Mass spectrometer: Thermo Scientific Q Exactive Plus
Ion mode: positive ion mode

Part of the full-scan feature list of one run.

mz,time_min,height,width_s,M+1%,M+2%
710.4159,7.75,3.3e6,10,33,9
347.1986,7.75,2.8e6,6,36,-
379.1750,7.75,4.0e5,3,22,-
378.2400,7.77,1.0e6,7,28,-
371.2153,7.78,1.2e6,10,9,9
724.3952,7.78,7.7e5,9,35,9
400.2173,7.79,1.4e6,4,19,-
336.1836,7.79,1.0e6,6,15,6
234.0760,7.79,4.6e5,4,-,-
393.2638,7.81,2.6e6,4,35,-
723.4363,7.81,9.5e5,3,35,-
768.4939,7.81,6.9e5,5,36,-
384.7507,7.81,5.4e5,3,39,-
381.7261,7.81,4.6e5,4,35,-
562.3064,7.82,9.1e5,11,25,-
360.2065,7.83,1.4e6,3,33,-
368.7197,7.83,8.3e5,4,30,-
518.3165,7.83,4.9e5,5,27,-
362.7015,7.83,4.5e5,9,40,-
431.2720,7.87,8.5e5,10,44,-
253.1507,7.87,6.6e5,4,27,-
754.4421,7.89,1.8e6,9,35,10
430.3007,7.90,5.3e5,8,20,-
369.2117,7.93,3.3e6,6,35,-
400.2537,7.93,1.1e6,6,37,-
575.3265,7.94,1.1e6,4,25,-
812.5202,7.97,9.6e5,3,42,-
403.7391,7.97,5.6e5,3,44,-
768.4215,7.97,5.2e5,10,32,14
163.1328,7.98,6.2e5,364,9,-
382.2195,7.99,1.2e6,4,38,-
390.7327,7.99,7.6e5,4,-,-
799.4718,8.01,4.9e5,9,34,-
393.2284,8.02,1.9e6,10,34,-
453.2850,8.02,9.1e5,9,51,-
384.7153,8.02,6.9e5,10,37,-
504.2069,8.02,6.6e5,4,25,-
293.1382,8.02,4.9e5,3,-,-
265.1507,8.05,7.2e5,4,26,-
365.1205,8.06,1.9e6,4,17,-
388.1963,8.08,3.4e6,5,16,4
343.1386,8.08,2.8e6,4,18,-
237.0756,8.08,1.3e6,4,14,-
798.4683,8.08,1.3e6,9,-,-
606.3324,8.08,9.6e5,10,26,7
364.2432,8.08,6.8e5,4,42,-
391.2247,8.09,3.4e6,6,40,-
433.1125,8.09,2.6e6,4,23,3
422.2667,8.09,1.1e6,9,46,-
234.0761,8.09,5.8e5,4,-,-
828.5151,8.12,3.7e6,4,40,12
437.2902,8.12,2.6e6,4,45,-
444.2436,8.12,1.4e6,4,19,-
415.2412,8.13,2.1e6,10,37,-
425.7522,8.13,5.0e5,4,41,-
428.7770,8.13,4.1e5,4,42,-
619.3529,8.14,8.9e5,4,33,-
406.7285,8.14,7.5e5,10,42,-
404.2325,8.15,1.3e6,4,32,-
475.2981,8.15,7.7e5,10,51,-
412.7457,8.15,6.0e5,4,-,-
474.3268,8.15,4.8e5,6,23,-
398.2141,8.15,4.0e5,9,37,-
303.0499,8.20,7.6e5,4,17,-
444.2800,8.24,1.4e6,5,43,-
842.4943,8.24,8.8e5,9,40,12
386.2563,8.24,7.3e5,4,35,-
413.2377,8.25,3.1e6,6,38,-
459.3031,8.26,2.4e6,5,45,-
872.5411,8.28,3.2e6,4,42,13
650.3586,8.28,8.3e5,10,32,8
447.7651,8.28,5.2e5,4,47,-
88.0757,8.30,2.7e6,26,-,-
437.2541,8.30,2.3e6,10,43,-
426.2456,8.30,1.2e6,3,46,-
434.7589,8.30,5.4e5,3,-,-
319.0447,8.32,2.3e6,4,16,-
497.3110,8.32,7.5e5,10,-,-
253.1507,8.32,4.4e5,3,31,-
349.2199,8.34,2.4e6,3,32,-
340.7067,8.34,1.4e6,3,33,-
318.1960,8.34,1.0e6,3,29,-
428.7410,8.34,7.2e5,10,45,-
271.0600,8.34,6.2e5,4,13,-
663.3790,8.34,5.8e5,3,27,-
435.2507,8.38,3.3e6,6,40,-
432.2224,8.38,2.5e6,5,20,4
387.1644,8.38,2.5e6,5,18,3
409.1464,8.38,1.4e6,5,20,-
408.2691,8.38,6.5e5,5,42,-
886.5205,8.38,6.3e5,9,46,13
237.0753,8.38,5.7e5,4,14,-
488.2694,8.40,1.4e6,4,24,-
466.2930,8.40,1.2e6,7,46,-
916.5670,8.41,2.7e6,3,42,15
481.3161,8.41,2.6e6,4,44,-
469.7778,8.41,6.0e5,4,39,-
944.5986,8.41,4.4e5,3,44,-
519.3239,8.42,6.1e5,10,71,-
459.2672,8.44,2.4e6,10,42,-
448.2587,8.44,9.2e5,5,43,-
285.1848,8.44,7.2e5,4,18,-
364.2431,8.44,4.3e5,4,31,-
252.1430,8.45,7.1e5,3,24,-
930.5468,8.45,4.8e5,9,41,13
400.2902,8.45,4.3e5,7,23,-
456.7717,8.45,4.2e5,4,-,-
694.3847,8.48,7.6e5,10,34,9
433.1126,8.49,2.8e6,4,23,-
450.7539,8.49,8.2e5,10,49,-
449.1074,8.50,8.3e5,4,22,-
724.4315,8.52,3.4e6,4,37,9
351.0167,8.52,3.1e6,5,17,-
362.7196,8.52,3.0e6,4,33,-
340.2090,8.52,1.7e6,4,24,-
488.3062,8.52,7.6e5,9,52,-
354.2064,8.52,5.8e5,4,29,-
458.2017,8.52,4.2e5,3,-,-
218.2114,8.53,3.5e6,4,12,-
457.2638,8.53,3.2e6,6,39,-
430.2824,8.53,7.4e5,4,33,-
421.7692,8.53,4.1e5,4,43,-
491.7911,8.53,3.9e5,4,56,-
503.3294,8.54,1.9e6,4,48,-
960.5937,8.54,1.7e6,4,45,14
187.1262,8.54,1.4e6,652,-,-
541.3369,8.54,7.5e5,8,49,-
532.3315,8.54,4.4e5,5,-,-
88.0757,8.56,2.8e6,10,-,-
174.1851,8.56,7.7e5,4,-,-
470.2714,8.57,9.5e5,4,51,-
478.7847,8.57,4.5e5,5,-,-
127.0153,8.58,3.2e6,5,-,-
481.2800,8.58,2.5e6,9,44,-
228.1358,8.58,2.1e6,5,9,-
205.0599,8.58,5.7e5,5,-,-
365.1484,8.58,4.1e5,3,-,-
418.1702,8.60,5.2e5,7,24,-
100.0756,8.61,9.8e5,208,-,-
464.2527,8.61,4.5e5,7,44,-
475.1227,8.61,3.9e5,4,-,-
433.1124,8.62,1.8e6,4,-,-
472.7667,8.62,8.7e5,9,43,-
974.5723,8.62,4.2e5,7,59,-
476.2483,8.64,1.6e6,5,20,4
356.2063,8.64,7.0e5,4,19,-
468.3063,8.64,4.8e5,4,26,-
479.2766,8.65,3.0e6,5,44,-
431.1906,8.65,1.9e6,4,19,-
532.2953,8.65,9.9e5,4,28,-
378.2224,8.65,9.3e5,6,35,-
510.3193,8.65,7.2e5,7,61,-
738.4104,8.65,6.3e5,9,37,11
563.3501,8.65,6.0e5,10,55,-
453.1724,8.65,6.0e5,5,20,-
237.0750,8.65,4.8e5,4,-,-
513.8039,8.65,4.6e5,4,47,-
488.2698,8.65,4.0e5,12,56,-
525.3425,8.66,1.5e6,4,67,-
1004.6194,8.66,1.5e6,4,51,17
452.2952,8.66,7.0e5,4,46,-
333.1440,8.66,4.5e5,4,-,-
768.4574,8.68,2.1e6,4,38,10
679.2962,8.68,6.1e5,4,39,-
384.7325,8.69,3.7e6,4,36,-
362.2218,8.69,1.5e6,4,36,-
376.2194,8.69,8.2e5,4,38,-
503.2931,8.70,2.1e6,10,47,-
492.2845,8.70,8.4e5,4,48,-
444.3161,8.73,4.3e5,9,20,-
408.2693,8.74,5.0e5,3,33,-
171.1491,8.76,2.1e6,649,-,-
494.7799,8.76,8.9e5,8,44,-
486.2660,8.76,5.1e5,6,43,-
501.2899,8.77,3.3e6,4,46,-
547.3560,8.77,1.4e6,3,43,-
468.3064,8.77,8.1e5,3,30,-
585.3633,8.77,5.2e5,9,68,-
535.8172,8.77,4.7e5,3,51,-
327.0079,8.77,4.1e5,626,-,-
279.1590,8.77,3.9e5,645,-,-
1048.6462,8.78,9.5e5,4,45,18
532.3325,8.78,5.7e5,7,64,-
326.2535,8.80,9.2e5,11,16,-
474.3084,8.80,6.3e5,4,54,-
309.2269,8.81,3.0e6,10,16,2
354.1909,8.81,1.6e6,4,18,-
400.2356,8.81,1.5e6,6,37,-
514.2979,8.81,7.0e5,5,52,-
342.2273,8.81,6.2e5,3,-,-
391.7223,8.81,4.7e5,6,34,-
510.2831,8.81,4.1e5,10,53,-
384.2350,8.84,1.5e6,3,-,-
812.4838,8.84,1.4e6,4,39,10
398.2325,8.84,1.1e6,4,40,-
516.2983,8.84,1.1e6,3,35,7
462.1964,8.84,6.7e5,12,22,-
333.1443,8.84,4.1e5,4,-,-
525.3063,8.85,2.0e6,10,49,-
520.2744,8.86,1.0e6,5,26,-
576.3218,8.86,9.9e5,4,24,-
516.7931,8.86,7.8e5,8,51,-
340.2117,8.86,6.3e5,4,-,-
475.2168,8.88,1.3e6,5,25,-
569.3693,8.88,9.8e5,4,57,-
508.2789,8.88,4.5e5,6,51,-
523.3027,8.89,2.1e6,5,54,-
1092.6720,8.89,9.1e5,4,54,20
430.2823,8.89,5.5e5,4,39,-
554.3466,8.89,5.1e5,7,73,-
607.3763,8.89,4.3e5,10,57,-
324.2378,8.90,6.1e5,10,-,-
331.1536,8.90,5.9e5,4,19,-
628.3679,8.92,6.5e5,4,30,-
496.3213,8.92,5.8e5,4,45,-
532.2957,8.92,4.1e5,10,19,-
536.3107,8.93,5.8e5,4,55,-
383.0064,8.93,5.7e5,5,16,-
267.1226,8.94,8.5e5,4,15,-
547.3192,8.96,1.9e6,10,57,-
422.2485,8.97,1.7e6,9,41,-
413.7353,8.97,6.5e5,6,38,-
420.2456,8.98,1.4e6,4,40,-
379.5712,8.98,1.0e6,4,54,-
856.5099,8.98,9.6e5,4,42,13
406.2481,8.98,9.5e5,4,-,-
390.9221,8.98,7.5e5,6,60,-
538.8059,8.98,7.4e5,9,54,-
591.3826,8.98,7.0e5,3,61,-
385.2466,8.98,5.4e5,4,61,-
1136.6986,8.98,5.1e5,4,53,30
545.3158,9.00,2.1e6,6,56,-
373.8957,9.00,9.2e5,4,48,-
452.2955,9.02,4.0e5,4,45,-
319.1652,9.02,4.0e5,4,-,-
506.2225,9.04,9.1e5,11,23,-
558.3240,9.04,5.8e5,4,61,-
518.3347,9.04,4.1e5,4,54,-
569.3325,9.06,1.8e6,9,57,-
519.2430,9.06,1.0e6,5,32,-
620.3482,9.06,7.5e5,4,36,-
564.3011,9.06,6.7e5,3,29,-
405.5975,9.08,2.8e6,4,65,-
394.2466,9.09,2.5e6,4,54,-
399.9221,9.09,2.1e6,3,66,-
388.5711,9.09,1.6e6,3,56,-
613.3957,9.09,4.3e5,4,70,-
575.8426,9.10,3.6e6,5,53,-
567.3293,9.10,2.0e6,4,51,-
444.2618,9.10,1.9e6,7,42,-
442.2587,9.10,1.5e6,4,46,-
435.7485,9.10,7.9e5,5,39,-
560.8193,9.10,6.8e5,8,60,-
428.2613,9.10,6.3e5,4,-,-
900.5354,9.12,4.8e5,4,49,-
580.3366,9.13,5.3e5,4,52,-
540.3473,9.14,4.6e5,4,51,-
474.3081,9.14,4.0e5,4,45,-
591.3453,9.16,1.7e6,8,58,-
277.0470,9.17,4.0e5,5,15,-
604.3657,9.18,3.3e6,4,63,-
403.2464,9.18,2.5e6,4,68,-
468.3062,9.18,1.0e6,6,27,-
597.8554,9.20,2.5e6,6,55,-
589.3422,9.20,1.4e6,5,55,-
410.2573,9.20,1.2e6,5,61,-
811.4463,9.20,5.6e5,4,44,-
582.8321,9.20,5.5e5,7,59,-
398.9063,9.20,4.9e5,5,50,-
404.5818,9.20,4.8e5,5,61,-
393.2307,9.20,4.3e5,4,43,-
253.1506,9.22,1.1e6,3,23,-
550.2485,9.22,1.0e6,10,28,-
402.2847,9.22,6.3e5,4,22,-
466.2748,9.24,2.0e6,8,44,-
184.1151,9.24,2.0e6,5,9,-
464.2717,9.24,1.5e6,4,42,-
563.2692,9.24,9.4e5,5,26,-
457.7615,9.24,7.7e5,6,39,-
944.5623,9.24,6.6e5,3,49,-
450.2743,9.24,4.3e5,4,-,-
664.3742,9.25,6.5e5,4,31,-
613.3585,9.27,1.4e6,9,64,-
417.9218,9.28,3.4e6,4,64,-
626.3788,9.28,2.2e6,4,61,-
619.8687,9.29,2.0e6,6,60,-
611.3554,9.29,1.1e6,5,64,-
419.2573,9.29,9.4e5,5,60,-
407.9061,9.29,6.4e5,5,55,-
604.8451,9.29,4.9e5,7,55,-
424.9327,9.31,2.4e6,6,61,-
413.5817,9.31,9.0e5,5,64,-
422.2536,9.33,4.3e5,4,-,-
988.5873,9.35,4.0e5,4,54,-
488.2877,9.36,1.9e6,7,49,-
486.2846,9.36,1.7e6,4,54,-
479.7746,9.36,7.5e5,5,47,-
656.9049,9.37,3.2e6,3,63,-
648.3917,9.37,1.9e6,3,72,-
635.3714,9.37,1.3e6,8,58,-
458.9688,9.37,4.6e5,3,62,-
650.3948,9.39,3.7e6,7,63,-
428.2572,9.39,1.4e6,5,67,-
641.8816,9.39,1.4e6,6,65,-
433.9326,9.39,1.3e6,6,65,-
633.3684,9.39,8.0e5,5,78,-
422.5811,9.39,7.9e5,5,60,-
279.1801,9.39,6.9e5,10,16,-
429.5926,9.39,5.3e5,6,50,-
296.2067,9.39,4.4e5,10,11,-
594.2750,9.40,9.3e5,10,28,-
607.2953,9.40,8.0e5,5,30,-
626.8580,9.40,4.3e5,7,59,-
436.9291,9.41,6.1e5,4,-,-
708.4003,9.41,5.5e5,4,42,-
285.0755,9.45,3.0e6,5,20,-
678.9180,9.45,2.2e6,4,70,-
670.4047,9.45,1.1e6,4,68,-
473.6443,9.45,5.0e5,4,89,-
672.4078,9.47,2.8e6,6,67,-
508.2976,9.47,1.8e6,3,49,-
657.3843,9.47,1.2e6,7,56,-
495.2773,9.47,4.0e5,7,45,-
448.6080,9.48,2.0e6,5,61,-
510.3007,9.48,1.9e6,7,50,-
442.9325,9.48,1.9e6,5,60,-
663.8946,9.48,1.1e6,5,67,-
437.2570,9.48,1.1e6,5,78,-
444.2679,9.48,8.7e5,7,60,-
501.7874,9.48,7.2e5,5,50,-
655.3812,9.48,5.6e5,6,74,-
451.6044,9.49,7.2e5,4,-,-
445.9292,9.51,4.9e5,4,49,-
709.4442,9.53,3.6e6,4,71,-
700.9310,9.53,1.3e6,4,73,-
692.4177,9.53,6.2e5,4,85,-
488.3189,9.53,5.0e5,3,89,-
695.3772,9.55,3.7e6,4,41,10
516.2980,9.55,3.1e6,4,24,4
498.2876,9.55,1.9e6,4,29,-
651.3214,9.55,7.4e5,5,35,-
678.3508,9.55,7.0e5,4,38,-
480.2772,9.55,5.6e5,4,30,-
463.2833,9.56,2.4e6,6,60,-
457.6078,9.56,2.4e6,4,71,-
88.0757,9.56,2.3e6,11,-,-
694.4208,9.56,1.8e6,7,78,-
451.9321,9.56,1.6e6,4,67,-
287.0548,9.56,1.2e6,4,15,-
458.9432,9.56,1.1e6,7,80,-
638.3010,9.56,9.3e5,10,32,8
685.9076,9.56,8.7e5,4,63,-
679.3971,9.56,8.0e5,8,72,-
677.3943,9.56,4.7e5,4,72,-
538.8237,9.57,3.3e6,4,50,-
530.3105,9.57,1.7e6,3,52,-
222.1852,9.57,5.0e5,5,-,-
385.2302,9.57,5.0e5,4,41,-
453.2678,9.57,4.1e5,6,50,-
532.3135,9.59,1.9e6,6,49,-
523.8003,9.59,6.4e5,6,55,-
466.2786,9.59,5.8e5,4,-,-
460.6045,9.59,4.0e5,4,74,-
731.4574,9.61,2.5e6,3,77,-
722.9441,9.61,7.9e5,4,75,-
502.9932,9.61,4.7e5,3,89,-
714.4308,9.61,4.6e5,3,78,-
291.1700,9.61,4.3e5,5,-,-
472.2831,9.64,2.4e6,4,69,-
477.9586,9.64,2.2e6,6,70,-
466.6076,9.64,1.5e6,5,64,-
716.4339,9.64,1.2e6,7,69,-
707.9207,9.64,5.4e5,6,62,-
473.6185,9.65,1.2e6,7,70,-
480.9548,9.65,6.9e5,4,-,-
701.4100,9.65,5.1e5,8,80,-
462.2675,9.65,4.0e5,5,58,-
560.8370,9.67,2.7e6,4,52,-
552.3235,9.67,1.2e6,4,63,-
990.5256,9.67,1.2e6,3,50,-
441.3358,9.67,9.5e5,3,32,-
487.3411,9.67,7.1e5,3,36,-
467.9431,9.67,5.1e5,6,62,-
469.3307,9.67,5.1e5,3,30,-
475.2801,9.67,4.0e5,4,74,-
695.3478,9.68,5.6e5,5,42,-
517.6689,9.68,4.7e5,2,105,-
753.4705,9.69,1.9e6,4,69,-
554.3270,9.69,1.6e6,7,52,-
682.3272,9.69,6.4e5,15,32,-
545.8135,9.69,6.0e5,6,59,-
744.9574,9.69,5.5e5,4,81,-
407.2435,9.71,7.3e5,4,38,-
492.6341,9.72,2.3e6,6,66,-
486.9586,9.72,2.2e6,4,73,-
481.2835,9.72,1.5e6,5,78,-
738.4470,9.72,9.1e5,6,67,-
488.2938,9.73,1.2e6,7,73,-
495.6306,9.73,6.6e5,4,-,-
343.1912,9.73,6.2e5,4,31,-
